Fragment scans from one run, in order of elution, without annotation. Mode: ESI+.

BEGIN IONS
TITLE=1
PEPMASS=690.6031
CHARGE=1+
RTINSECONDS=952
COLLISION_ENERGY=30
628.8439 381
546.8413 356
540.6990 372
490.9875 360
440.3867 413
423.2810 385
302.7907 999
262.2523 479
252.8135 351
208.0619 332
195.2302 422
181.8538 333
174.0671 365
137.0543 388
112.1226 337
71.0117 366
58.0369 411
50.9411 369
END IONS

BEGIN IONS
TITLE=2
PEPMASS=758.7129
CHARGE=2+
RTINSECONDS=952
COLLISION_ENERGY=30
1216.9918 83
1169.2170 93
701.5087 81
549.7090 92
414.3734 101
388.6589 67
386.3408 115
384.3238 130
359.0272 100
302.7882 231
299.0607 344
269.4776 67
233.4644 71
184.0731 999
179.5100 69
167.0558 81
149.2968 71
118.8300 71
END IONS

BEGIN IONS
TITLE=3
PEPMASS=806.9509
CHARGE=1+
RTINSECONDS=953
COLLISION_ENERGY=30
702.4260 352
661.2560 303
333.2518 260
302.8043 493
302.7837 999
205.9932 311
194.9131 257
184.0731 520
173.0119 260
131.0093 261
80.0287 341
58.9002 259
END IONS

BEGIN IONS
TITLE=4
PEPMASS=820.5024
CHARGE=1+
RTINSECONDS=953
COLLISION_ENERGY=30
637.6292 886
302.8019 713
302.7820 999
184.0731 629
179.9768 397
124.0311 416
115.9974 348
83.9409 370
END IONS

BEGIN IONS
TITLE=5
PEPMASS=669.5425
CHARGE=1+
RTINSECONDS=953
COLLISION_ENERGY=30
669.5405 309
419.9255 216
386.3394 999
337.0521 213
302.7932 791
123.0944 211
111.8449 223
105.0701 435
72.0126 203
END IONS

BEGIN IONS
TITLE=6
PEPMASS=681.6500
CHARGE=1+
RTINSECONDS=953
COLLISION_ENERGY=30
645.6272 243
381.3831 999
381.3553 51
364.3564 273
302.7982 56
105.0701 50
100.1123 282
END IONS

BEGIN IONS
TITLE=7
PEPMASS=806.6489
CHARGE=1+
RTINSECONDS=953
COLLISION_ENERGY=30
806.6476 999
576.2992 78
507.9857 82
456.8087 74
402.9357 71
302.7880 264
276.7042 84
271.8912 80
184.0728 123
169.0975 73
76.0551 66
END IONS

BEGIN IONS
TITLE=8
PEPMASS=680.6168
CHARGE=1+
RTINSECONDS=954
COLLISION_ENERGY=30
650.0128 363
495.2639 348
358.0755 340
302.7865 999
203.0930 273
196.1121 279
100.8704 340
END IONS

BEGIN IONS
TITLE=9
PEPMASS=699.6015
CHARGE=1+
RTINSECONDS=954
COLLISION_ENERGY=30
400.3183 384
384.3260 567
358.3100 509
357.7180 384
302.7829 999
266.8658 342
219.7725 316
105.0699 317
END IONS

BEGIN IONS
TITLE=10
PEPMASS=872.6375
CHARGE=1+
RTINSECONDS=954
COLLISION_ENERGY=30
702.7148 771
591.3987 660
546.6426 743
394.0240 675
302.7920 999
280.1876 649
194.2309 703
97.0888 604
END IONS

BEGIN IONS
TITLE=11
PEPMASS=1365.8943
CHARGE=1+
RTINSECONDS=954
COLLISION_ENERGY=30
1271.3048 129
1027.9902 109
1013.0314 129
979.5757 112
973.5437 123
429.8399 99
310.3107 107
302.8142 151
302.7890 582
302.7598 96
292.2992 999
264.2676 146
204.0861 195
193.1413 106
144.0446 96
136.1579 102
124.1192 107
121.9844 97
END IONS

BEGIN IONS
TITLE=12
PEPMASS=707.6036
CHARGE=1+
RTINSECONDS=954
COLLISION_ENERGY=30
707.6039 999
702.7926 220
554.5604 162
502.1370 158
500.3235 136
484.3409 150
340.1025 141
339.7263 138
302.7936 671
280.0130 139
277.7236 138
184.0726 195
90.9905 135
END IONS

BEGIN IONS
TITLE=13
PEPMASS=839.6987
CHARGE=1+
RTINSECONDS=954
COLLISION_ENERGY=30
345.3902 72
302.7990 66
302.7825 100
241.2831 62
184.0730 999
178.7922 58
146.9814 101
86.0968 119
END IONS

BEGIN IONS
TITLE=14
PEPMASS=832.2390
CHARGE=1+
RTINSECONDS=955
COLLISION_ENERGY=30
479.7602 503
445.4082 440
423.1127 458
355.0686 765
302.7960 999
224.7959 423
184.1292 434
140.0701 407
121.9078 424
120.0499 600
101.8673 388
62.0480 395
END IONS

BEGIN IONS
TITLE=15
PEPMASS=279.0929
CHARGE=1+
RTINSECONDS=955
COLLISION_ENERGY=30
279.0926 999
267.7999 45
246.1983 48
219.0588 49
213.2632 137
213.2453 46
150.1580 46
149.0232 188
54.9017 40
END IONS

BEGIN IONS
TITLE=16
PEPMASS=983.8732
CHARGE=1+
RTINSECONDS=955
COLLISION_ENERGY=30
702.0774 31
401.3515 318
384.3533 51
384.3252 999
355.2984 110
302.7833 71
105.0700 38
END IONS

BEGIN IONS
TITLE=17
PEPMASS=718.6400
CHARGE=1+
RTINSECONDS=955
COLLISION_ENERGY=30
713.2643 501
601.6906 501
563.1365 432
465.2452 524
384.3259 462
354.7036 440
346.3454 443
302.8001 999
302.7815 451
302.1275 434
184.0728 520
110.0756 425
90.9864 363
52.0300 414
END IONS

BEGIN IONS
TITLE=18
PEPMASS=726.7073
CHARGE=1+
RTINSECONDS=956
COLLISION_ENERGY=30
700.7632 322
645.6264 332
613.2411 254
600.4504 221
394.6752 208
385.3273 491
384.3239 274
381.3830 414
366.4267 208
329.8096 226
302.7924 999
251.2784 223
224.7407 210
219.7797 228
213.9238 212
105.0701 240
67.0135 206
60.0169 226
END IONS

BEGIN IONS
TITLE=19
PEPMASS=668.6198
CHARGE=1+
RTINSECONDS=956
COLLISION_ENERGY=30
387.3438 518
386.3398 367
363.4134 227
354.2766 270
302.7998 999
302.7787 348
217.2484 265
212.9796 208
114.0485 210
78.9260 246
74.9045 229
68.0919 191
END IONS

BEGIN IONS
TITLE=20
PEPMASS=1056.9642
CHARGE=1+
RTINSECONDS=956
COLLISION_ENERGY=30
508.0538 226
384.3255 440
318.2976 168
302.7901 393
239.0319 168
215.9079 150
211.0342 999
211.0215 658
145.1463 167
108.0839 151
74.0969 767
74.0947 149
END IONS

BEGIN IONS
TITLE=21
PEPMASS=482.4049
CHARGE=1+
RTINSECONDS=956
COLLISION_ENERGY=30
428.3066 288
314.2474 216
302.7951 419
211.0465 246
211.0309 433
211.0150 999
208.8035 201
133.0857 478
89.0601 589
END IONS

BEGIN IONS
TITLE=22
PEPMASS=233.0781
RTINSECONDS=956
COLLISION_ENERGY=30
233.0784 999
121.1010 366
62.0921 580
55.8935 371
END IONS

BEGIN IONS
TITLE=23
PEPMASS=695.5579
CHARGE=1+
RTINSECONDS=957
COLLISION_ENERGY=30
664.4623 379
615.8974 376
545.3946 339
400.0556 307
397.3930 308
342.7383 270
302.7984 999
202.1719 317
159.1098 311
157.8672 314
118.0038 336
87.9095 329
END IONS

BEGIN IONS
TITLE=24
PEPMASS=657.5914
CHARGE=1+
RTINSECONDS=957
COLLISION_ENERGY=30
563.2961 233
538.4462 221
430.8412 211
384.3259 501
358.3099 829
337.8145 212
302.7870 999
201.1266 222
179.9333 239
150.0809 192
98.1106 190
80.9847 200
END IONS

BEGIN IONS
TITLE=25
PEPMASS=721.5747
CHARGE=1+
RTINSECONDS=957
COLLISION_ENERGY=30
721.5776 999
542.5538 369
415.4351 378
411.0683 395
311.6972 394
302.7950 602
252.8033 398
170.0486 341
106.9188 435
62.0042 430
END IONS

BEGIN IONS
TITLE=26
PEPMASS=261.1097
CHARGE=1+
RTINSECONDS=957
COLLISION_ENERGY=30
261.1087 999
142.8389 214
90.9092 241
81.9792 195
62.0206 305
51.0734 204
END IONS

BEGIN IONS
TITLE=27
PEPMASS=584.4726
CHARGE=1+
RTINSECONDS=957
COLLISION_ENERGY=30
459.5116 145
392.0533 127
306.0925 130
302.7906 203
288.3429 144
262.2526 999
214.9361 417
139.1068 114
133.0856 256
109.8473 156
89.0600 402
78.9815 130
77.0337 128
71.9573 129
54.9694 147
END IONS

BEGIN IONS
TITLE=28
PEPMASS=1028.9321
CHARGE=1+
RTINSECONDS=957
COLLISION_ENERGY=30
934.3600 54
813.3757 59
736.3449 63
674.2864 50
665.5948 74
401.3514 445
389.2535 52
384.3528 52
384.3251 999
378.3005 48
367.2987 58
355.2976 64
302.8018 91
302.7817 97
END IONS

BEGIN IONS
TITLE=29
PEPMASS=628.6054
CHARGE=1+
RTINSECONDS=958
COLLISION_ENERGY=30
385.4767 286
338.2525 261
302.7912 999
283.1302 256
264.2680 705
262.2525 802
133.0858 628
118.1072 255
89.0600 560
61.0431 271
END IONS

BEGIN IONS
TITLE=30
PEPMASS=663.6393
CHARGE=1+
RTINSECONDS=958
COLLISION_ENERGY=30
658.7136 104
495.2641 514
439.2064 135
381.3827 999
369.1766 125
364.3570 250
302.7914 245
288.6866 118
260.8963 102
144.9072 101
100.1123 241
68.9432 106
62.0440 126
END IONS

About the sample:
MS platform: Thermo Q Exactive HF-X Orbitrap
Study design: Hep3B liver cells expressing wild type or I148M mutant PNPLA3 were grown with or without oleic acid to study effects on the cellular lipidome. The design crosses genotype with oleic acid supplementation, with three biological replicates and technical injections each.
Preparation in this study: Cells treated 24 h, MTBE/methanol lipid extraction with SPLASH LIPIDOMIX internal standard; reversed phase C30 LC, Q Exactive HF-X, polarity switching, MS 200-1400 m/z.
Sample: run type: pooled QC; method: data-dependent MS2, positive mode; material: Hep3B Cells; chromatography: Reversed phase; Thermo Accucore C30 (150 x 2.1mm,2.6um)
Dataset: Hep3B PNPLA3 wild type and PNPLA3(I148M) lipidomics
